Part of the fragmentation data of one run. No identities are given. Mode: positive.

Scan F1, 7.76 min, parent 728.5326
Small [≤ 10 %] | 375.2577
Medium [10–30 %] | 374.2560, 374.7580, 378.2678
Large [> 30 %] | 377.2637

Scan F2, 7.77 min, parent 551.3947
Small [≤ 10 %] | 109.1062, 112.0324, 121.1002, 123.1246, 131.0025, 135.1199, 215.1399, 223.0482, 245.2241, 338.2077, 355.2083, 375.7498, 377.2649, 394.2366, 549.3415
Medium [10–30 %] | 149.0137, 167.0223, 197.0772, 197.1215, 206.1247, 263.2323, 319.1895, 375.2538, 393.2274
Large [> 30 %] | 243.1435, 337.2029, 374.2574, 374.7562

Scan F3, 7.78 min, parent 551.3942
Small [≤ 10 %] | 95.0946, 137.1302, 139.1093, 148.1235, 197.1255, 214.9843, 264.2361, 337.2596, 338.2061, 411.3558
Medium [10–30 %] | 109.1065, 111.0467, 112.0310, 151.1510, 167.0259, 206.1240, 223.0502, 243.1444, 263.2379, 319.1877, 371.2144, 377.2666, 393.2337, 549.3762
Large [> 30 %] | 149.0141, 337.2021, 374.2560, 374.7596

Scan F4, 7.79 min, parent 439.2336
Small [≤ 10 %] | 91.0581, 109.0306, 121.1049, 123.0489, 123.1210, 126.0269, 145.1045, 147.1187, 151.0776, 161.1330, 165.0914, 173.1267, 179.1022, 187.1472, 203.1830, 227.1345, 235.1334, 244.1582, 253.1611, 281.1581, 320.2015, 321.0717, 337.1568, 356.2229
Medium [10–30 %] | 319.1972, 338.2051, 355.2163
Large [> 30 %] | 337.2063

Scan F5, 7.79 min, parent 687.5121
Small [≤ 10 %] | 335.2427, 378.2686
Medium [10–30 %] | 334.2404, 377.2630
Large [> 30 %] | 333.2380

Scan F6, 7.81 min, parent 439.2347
Small [≤ 10 %] | 100.9749, 105.0683, 111.1149, 119.0823, 121.1044, 135.1160, 161.1379, 169.1074, 190.1759, 209.0758, 254.1473, 289.9495, 320.1884, 335.1785, 351.2173, 356.2190, 363.1943, 375.2814
Medium [10–30 %] | 107.0915, 319.1874, 338.2176, 355.2119
Large [> 30 %] | 337.2008

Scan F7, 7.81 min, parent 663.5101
Small [≤ 10 %] | 310.2404, 379.2781
Medium [10–30 %] | 309.2372, 378.2683
Large [> 30 %] | 377.2651

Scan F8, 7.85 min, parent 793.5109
Small [≤ 10 %] | 87.0486, 133.0883, 173.1135, 185.0806, 203.1683, 252.1254, 309.2336, 319.1596, 338.2081, 339.2060, 355.2107, 375.2046, 378.2708, 394.1884, 403.2364, 434.7999, 435.2514, 437.1873, 438.1933, 441.2958
Medium [10–30 %] | 184.0734, 319.1960, 377.2634, 394.2345, 440.2363
Large [> 30 %] | 337.2031, 393.2292, 439.2343

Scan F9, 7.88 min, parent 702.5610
Small [≤ 10 %] | 378.2684
Medium [10–30 %] | 349.2886
Large [> 30 %] | 348.2851, 377.2643

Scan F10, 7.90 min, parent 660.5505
Medium [10–30 %] | 335.2549, 349.2891
Large [> 30 %] | 348.2860

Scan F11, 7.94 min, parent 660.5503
Small [≤ 10 %] | 119.0887, 133.0874, 145.1022, 147.1198, 179.1060, 180.0946, 197.1317, 209.1440, 217.1797, 288.1421, 301.2194, 317.1808, 332.2175, 335.1866, 337.1309, 343.6905, 347.2715, 349.2354, 385.1766, 543.2433, 543.2811, 643.3601, 657.4272
Medium [10–30 %] | 331.2219, 335.2502, 346.2674, 349.2857
Large [> 30 %] | 348.2846

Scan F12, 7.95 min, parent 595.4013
Small [≤ 10 %] | 197.1296, 209.0816, 337.1926, 358.2029, 365.1964, 368.1929, 464.2510
Medium [10–30 %] | 318.1732, 336.1958, 462.2673
Large [> 30 %] | 317.1774, 335.1863

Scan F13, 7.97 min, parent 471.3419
Small [≤ 10 %] | 111.0441, 121.0639, 123.0516, 124.0554, 133.1039, 169.1224, 171.1042, 195.1425, 197.0839, 213.0900, 214.0903, 224.0733, 252.1517, 321.2263, 322.2769, 469.2887
Medium [10–30 %] | 321.2740
Large [> 30 %] | 471.3406

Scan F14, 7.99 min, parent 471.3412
Small [≤ 10 %] | 79.0603, 84.0822, 105.0727, 145.1018, 155.0035, 155.0201, 163.0822, 177.0068, 177.0502, 177.0943, 193.0854, 199.1020, 215.0157, 239.1266, 246.0616, 317.1804, 322.2699
Large [> 30 %] | 321.2733, 471.3419

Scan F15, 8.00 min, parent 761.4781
Small [≤ 10 %] | 89.0641, 103.0794, 133.0901, 151.0763, 161.1367, 178.0918, 180.1106, 185.0715, 213.1226, 263.1487, 267.1635, 270.9868, 278.2149, 282.2729, 293.2057, 323.1968, 331.2122, 335.1878, 419.1764, 448.7619, 449.2436, 535.3116, 574.3734, 623.1246, 664.4703
Medium [10–30 %] | 147.1029
Large [> 30 %] | 184.0745, 761.4786

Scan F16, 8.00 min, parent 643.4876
Small [≤ 10 %] | 333.2360
Medium [10–30 %] | 332.2261, 335.2553
Large [> 30 %] | 331.2231

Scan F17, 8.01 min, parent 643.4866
Small [≤ 10 %] | 333.2281
Medium [10–30 %] | 332.2280, 335.2539
Large [> 30 %] | 331.2234

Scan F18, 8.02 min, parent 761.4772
Small [≤ 10 %] | 83.0525, 129.0923, 143.0841, 161.1208, 185.0377, 191.1283, 295.1523, 299.2453, 305.1990, 309.2952, 317.1807, 328.0881, 331.2244, 335.1893, 363.0585, 364.2680, 421.2128, 424.1579, 547.2761, 620.2802, 629.2542, 665.4185
Medium [10–30 %] | 133.0911, 177.1199, 185.0764, 205.1452
Large [> 30 %] | 184.0742, 761.4819

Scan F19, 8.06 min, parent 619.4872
Small [≤ 10 %] | 163.1155, 283.2415, 303.2193, 307.1760, 309.2343, 311.2186, 333.2305, 333.2838, 336.2585, 347.1767, 456.9934, 484.2469
Medium [10–30 %] | 308.2242, 331.2159, 332.2272, 540.0125
Large [> 30 %] | 307.2237, 335.2556

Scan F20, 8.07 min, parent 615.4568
Small [≤ 10 %] | 121.1066, 135.0069, 233.1137, 329.2043, 333.2315, 335.2570, 462.2645, 484.2495
Medium [10–30 %] | 307.2200, 332.2235
Large [> 30 %] | 331.2212

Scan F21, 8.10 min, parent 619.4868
Medium [10–30 %] | 131.0926, 133.1068, 145.1048, 148.0067, 165.1322, 193.9146, 205.1221, 307.1064, 308.2355, 309.1645, 331.2153, 332.2294, 333.2195, 336.2521, 340.2083, 413.9778, 424.8338, 431.3330, 472.9365, 477.9949, 487.2782, 503.2435, 504.2274, 509.2724, 579.3314
Large [> 30 %] | 307.2243, 335.2556, 540.0017

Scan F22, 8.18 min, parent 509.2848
Small [≤ 10 %] | 95.0917, 123.0461, 137.0583, 180.1147, 181.0772, 187.1220, 192.1167, 197.0800, 205.1332, 206.0822, 231.1032, 233.1129, 245.2357, 256.2667, 279.1627, 325.0490, 338.2138, 341.0086, 349.1898, 365.1739, 428.9591, 444.8107
Large [> 30 %] | 509.2832

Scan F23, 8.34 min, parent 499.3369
Small [≤ 10 %] | 126.0305, 137.1317, 163.0635, 169.0907, 193.1179, 205.0840, 205.2032, 213.1656, 223.1323, 237.1147, 254.0739, 295.1486, 298.1867, 365.0063, 391.0436
Large [> 30 %] | 499.3392

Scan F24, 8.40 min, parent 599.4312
Small [≤ 10 %] | 81.0653, 117.0916, 167.0775, 187.1384, 209.0838, 209.1299, 313.1574, 320.1962, 321.1020, 341.1971, 355.2156, 360.2184, 495.2875, 597.4036
Medium [10–30 %] | 319.1956, 338.2050
Large [> 30 %] | 337.2047

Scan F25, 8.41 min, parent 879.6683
Small [≤ 10 %] | 99.0853, 131.1065, 147.1038, 163.1319, 173.0992, 184.0753, 220.1660, 229.0742, 235.1588, 320.1896, 355.2211, 356.2138, 363.1743, 423.1925, 485.3479, 578.9509, 591.3585, 600.4318, 601.4421, 877.5667
Medium [10–30 %] | 89.0679, 133.0874, 161.1178, 177.1122, 249.1721, 319.1920, 338.2032
Large [> 30 %] | 337.2048

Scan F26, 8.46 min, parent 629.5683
Small [≤ 10 %] | 89.0636, 95.0872, 111.0873, 153.1295, 165.1682, 181.1603, 223.2028, 248.2454, 266.2561, 297.2369, 301.1582, 326.2104
Medium [10–30 %] | 107.0883, 109.1039, 111.1230, 121.1056, 135.1191, 139.1134, 149.1368, 163.1519, 177.1655, 191.1805, 325.2081, 337.2081
Large [> 30 %] | 247.2404, 265.2509, 297.2778, 298.2827

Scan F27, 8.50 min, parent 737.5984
Small [≤ 10 %] | 115.0790, 120.0825, 135.0061, 140.0687, 147.1275, 161.1208, 180.1068, 192.1260, 205.1457, 273.2000, 325.2003, 376.8668, 404.2365, 421.2329, 428.2485, 631.8525
Medium [10–30 %] | 103.0777, 133.0876, 147.1013, 177.1122, 184.0765, 191.1270, 213.1039, 335.2589, 338.2677, 351.2509, 735.4939
Large [> 30 %] | 337.2697

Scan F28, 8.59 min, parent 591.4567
Small [≤ 10 %] | 116.0869, 165.1079, 200.1027, 223.1227, 280.9118, 294.2063, 318.9953, 381.3056, 475.3762, 589.3975
Medium [10–30 %] | 293.2090, 321.2405
Large [> 30 %] | 591.4563

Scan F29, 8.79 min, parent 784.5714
Small [≤ 10 %] | 86.1033, 89.0642, 103.0788, 135.0036, 146.9822, 147.1046, 158.0934, 159.1415, 161.1196, 172.1086, 178.1266, 199.0923, 213.1074, 221.0726, 227.1244, 235.1552, 249.1651, 351.2029, 475.2870, 601.5159, 725.5309, 784.5696
Medium [10–30 %] | 129.0928, 133.0886, 177.1136, 191.1271, 205.1444
Large [> 30 %] | 184.0742

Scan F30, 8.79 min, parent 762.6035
Small [≤ 10 %] | 89.0649, 97.0680, 101.0628, 124.9997, 129.0950, 131.0924, 145.1262, 155.1022, 159.1370, 180.1078, 185.0765, 186.0795, 192.1316, 199.0912, 205.1440, 219.1595, 235.1564, 263.1822, 373.2112, 453.2892, 762.6078
Medium [10–30 %] | 103.0772, 133.0861, 147.1043, 161.1209, 177.1154, 191.1282
Large [> 30 %] | 184.0743

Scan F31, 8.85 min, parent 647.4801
Small [≤ 10 %] | 89.0627, 101.0648, 117.0915, 119.0154, 125.1299, 161.1204, 187.1420, 199.0958, 271.1492, 291.1884, 305.1428, 315.1493, 330.0798, 335.1815, 337.1571, 339.1812, 339.2206, 368.2688, 417.2407, 510.3036, 563.3528, 627.4671, 645.3134
Medium [10–30 %] | 333.2336, 338.2354, 645.4451
Large [> 30 %] | 337.2328, 647.4788

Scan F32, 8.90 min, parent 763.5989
Small [≤ 10 %] | 103.0775, 131.1074, 145.1246, 161.1145, 173.1203, 177.1115, 185.0793, 192.1332, 193.1402, 203.1640, 205.1408, 227.1288, 257.1334, 277.2046, 329.1821, 405.2408, 506.2966, 579.3523, 763.6031
Medium [10–30 %] | 133.0884, 147.1048, 191.1248
Large [> 30 %] | 184.0732

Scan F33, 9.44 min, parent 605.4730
Small [≤ 10 %] | 117.0951, 121.1083, 133.0909, 135.0025, 164.9307, 198.9843, 205.1476, 239.1311, 241.9166, 271.1487, 277.9791, 298.8770, 305.2375, 308.2205, 309.1194, 321.1299, 352.9281, 374.9259, 399.1997, 539.3525, 571.2880, 603.3634, 603.4422, 603.4828
Medium [10–30 %] | 322.2392
Large [> 30 %] | 307.2220, 321.2378, 605.4739

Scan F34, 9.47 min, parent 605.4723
Small [≤ 10 %] | 125.0227, 155.1104, 169.0831, 195.0406, 217.1798, 222.9040, 240.9188, 289.1831, 308.2254, 309.1125, 323.2452, 338.8488, 374.9186, 375.9157, 512.7635, 543.3297
Medium [10–30 %] | 135.0067, 321.2381
Large [> 30 %] | 307.2242, 605.4736

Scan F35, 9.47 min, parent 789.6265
Small [≤ 10 %] | 103.0787, 129.0929, 143.1139, 161.1235, 173.1015, 193.1373, 209.1285, 215.1472, 219.1674, 223.1465, 227.1227, 231.1328, 249.1705, 267.1637, 270.9752, 293.1895, 315.1866, 604.5456
Medium [10–30 %] | 89.0663, 133.0886, 147.1045, 177.1134, 191.1281, 199.0977, 205.1450, 605.5526, 789.6199
Large [> 30 %] | 184.0741

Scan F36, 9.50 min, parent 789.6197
Small [≤ 10 %] | 131.1121, 145.1294, 161.1185, 186.1251, 187.1151, 194.1250, 199.0921, 216.1303, 227.1309, 263.1829, 315.1718, 492.3265
Medium [10–30 %] | 103.0804, 117.0956, 133.0879, 147.1061, 159.1433, 177.1148, 185.0772, 191.1286, 205.1433, 213.1107, 235.1531, 257.1306, 605.5416, 606.5521, 789.6183
Large [> 30 %] | 184.0749

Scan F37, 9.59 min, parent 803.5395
Small [≤ 10 %] | 89.0607, 159.1357, 173.1203, 173.1521, 175.1297, 321.2085, 324.2307, 347.2121
Medium [10–30 %] | 101.0663, 145.1256, 147.1066, 177.1127, 191.1280, 199.0972, 203.1648, 205.1428, 208.1374, 213.1129, 230.1426, 235.1548, 253.1508, 259.1681, 320.1934, 414.2707, 800.5081
Large [> 30 %] | 133.0873, 184.0728, 413.2662

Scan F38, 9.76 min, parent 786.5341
Small [≤ 10 %] | 134.0935, 147.1037, 157.1074, 179.1197, 205.1467, 233.1754, 235.1598, 263.1669, 270.9784, 273.1814, 283.1738, 312.1974, 448.2848, 605.5430, 784.5463
Medium [10–30 %] | 89.0637, 103.0821, 159.1393, 177.1147, 186.1277, 191.1278, 199.0940, 244.1658, 302.7076, 784.5844
Large [> 30 %] | 133.0899, 184.0754, 786.5406

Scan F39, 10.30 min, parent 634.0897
Small [≤ 10 %] | 111.0858, 123.0360, 158.9674, 191.0328, 200.9514, 246.1657, 270.9769, 295.1223, 318.2005, 319.2177, 329.1337, 389.2557, 408.2505, 421.2175, 421.3215, 430.9056, 458.8447, 495.3491, 496.3110, 521.3250, 531.3942, 585.2627, 631.4974, 632.3799
Medium [10–30 %] | 233.0388, 362.9234
Large [> 30 %] | 226.9514

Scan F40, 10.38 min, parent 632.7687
Small [≤ 10 %] | 87.0479, 115.0792, 117.0956, 140.0611, 158.9639, 175.1331, 181.0955, 197.1239, 222.1573, 229.9688, 233.1716, 294.9414, 295.1466, 341.1630, 344.0266, 350.2440, 389.2451, 401.3135, 427.1187, 430.9202, 431.2108, 432.8817, 435.1009, 629.3573, 629.3827
Medium [10–30 %] | 362.9251, 630.4799
Large [> 30 %] | 226.9510

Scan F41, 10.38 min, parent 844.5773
Small [≤ 10 %] | 99.0821, 117.0915, 143.1106, 178.1191, 203.1689, 206.1403, 217.1838, 270.9756, 331.2022, 500.9545, 563.3748, 679.4698, 842.6082, 842.7024
Medium [10–30 %] | 115.0794, 133.0872, 157.1064, 157.1233, 175.1303, 186.1248, 191.1347, 215.1476, 244.1620, 273.1865, 389.2460, 505.3415, 621.4289
Large [> 30 %] | 844.5820

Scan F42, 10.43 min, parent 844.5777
Small [≤ 10 %] | 178.1287, 302.2105, 331.2214, 606.3971, 679.4512, 680.4769
Medium [10–30 %] | 117.0980, 129.0927, 133.0907, 157.1249, 175.1316, 186.1232, 215.1451, 226.9473, 233.1704, 235.1608, 244.1624, 270.9744, 273.1891, 389.2442, 391.2477, 447.2943, 505.3321, 559.5172, 563.3759, 677.4612, 842.1267
Large [> 30 %] | 844.5847

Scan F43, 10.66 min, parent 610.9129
Small [≤ 10 %] | 90.9806, 123.0467, 132.9886, 134.0237, 136.0079, 137.0595, 158.9646, 181.0851, 195.0996, 202.9939, 226.9507, 237.1062, 240.9114, 255.2308
Medium [10–30 %] | 200.9518, 270.9766, 283.2642
Large [> 30 %] | 135.0052

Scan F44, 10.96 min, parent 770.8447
Small [≤ 10 %] | 90.9805, 177.1134, 180.1055, 191.1305, 200.1445, 214.9585, 224.1017, 270.9773, 291.1193, 294.9377, 295.0071, 295.1506, 298.0204, 310.2023, 327.2160, 347.1966, 361.1264, 363.1434, 363.2474, 380.7592, 516.2869, 573.0330, 633.5569, 767.6047
Medium [10–30 %] | 158.9633, 362.9246, 430.9155
Large [> 30 %] | 226.9513

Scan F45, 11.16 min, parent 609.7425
Small [≤ 10 %] | 90.9820, 117.0938, 118.1005, 148.9868, 177.0936, 186.1248, 208.1117, 226.9548, 233.1755, 237.1032, 244.1605, 263.1528, 269.9928, 271.1391, 283.2600, 307.1512, 313.1906, 336.9345, 341.0175, 365.1908, 367.1307, 381.1892, 447.2840, 606.6791
Medium [10–30 %] | 135.0059, 200.9511, 389.2415
Large [> 30 %] | 270.9772

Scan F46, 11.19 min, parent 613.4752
Small [≤ 10 %] | 140.0635, 158.9652, 181.0864, 200.9588, 203.0448, 207.0953, 226.9509, 237.1104, 238.1605, 255.1995, 303.1366, 307.1487, 323.1791, 343.1825, 410.7585, 611.5317
Medium [10–30 %] | 270.9756
Large [> 30 %] | 135.0056, 613.4755

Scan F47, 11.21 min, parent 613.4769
Small [≤ 10 %] | 133.1048, 158.9655, 175.1295, 181.0922, 182.0957, 197.0762, 200.9535, 202.9916, 215.0604, 255.2374, 258.9324, 261.0150, 269.0161, 301.1734, 341.1580
Medium [10–30 %] | 226.9536, 270.9802, 283.2642
Large [> 30 %] | 135.0068, 613.4838

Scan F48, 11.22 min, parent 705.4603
Small [≤ 10 %] | 134.9828, 205.1587, 213.1143, 227.9548, 301.2086, 307.1497, 309.1691, 312.0894, 327.1388, 333.2328, 335.2727, 337.9276, 338.1957, 362.9171, 407.1989, 449.2696, 503.8895, 567.3134, 607.3901, 637.3170, 640.4806, 657.2487, 663.4486
Medium [10–30 %] | 158.9643, 638.4874, 639.4826
Large [> 30 %] | 226.9506, 637.4805

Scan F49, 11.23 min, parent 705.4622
Small [≤ 10 %] | 116.9971, 123.0870, 147.1045, 173.1162, 206.1310, 227.9521, 230.9826, 233.0771, 249.1283, 281.1683, 303.2226, 357.2549, 358.2415, 359.2549, 402.2688, 430.9075, 433.2551, 480.8196, 535.1143, 551.3399, 637.3491, 638.3639
Medium [10–30 %] | 158.9643, 362.9243, 639.4832
Large [> 30 %] | 226.9530, 637.4813, 638.4835

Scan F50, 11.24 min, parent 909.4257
Small [≤ 10 %] | 103.0152, 162.9998, 176.9747, 181.0243, 186.1221, 196.0840, 228.9516, 266.9756, 294.9372, 340.0182, 388.2947, 430.9026, 498.9047, 566.8781, 634.8806, 637.4720, 906.7783
Medium [10–30 %] | 158.9675, 362.9243
Large [> 30 %] | 226.9524

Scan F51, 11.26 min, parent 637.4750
Small [≤ 10 %] | 135.0040, 147.0111, 159.0066, 161.0322, 172.0138, 193.0839, 208.1122, 222.0518, 230.9662, 230.9902, 233.1137, 238.1177, 253.0886, 274.9369, 284.2766, 295.1306, 298.9676, 323.2210, 335.2628, 338.2744, 363.9322, 389.3069, 411.2596
Medium [10–30 %] | 158.9649, 283.2683, 311.2999
Large [> 30 %] | 226.9541

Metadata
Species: Mus musculus
Acquired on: maXis 4G
Study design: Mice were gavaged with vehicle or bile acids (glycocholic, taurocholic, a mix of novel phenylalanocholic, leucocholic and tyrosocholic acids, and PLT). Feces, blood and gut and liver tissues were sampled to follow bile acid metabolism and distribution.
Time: time point 1
Treatment: phenylalanocholic, leucocholic and tyrosocholic acid gavage
Material: feces
Extract: methanol-water (7:3)
Study: Bile acids gavage experiment
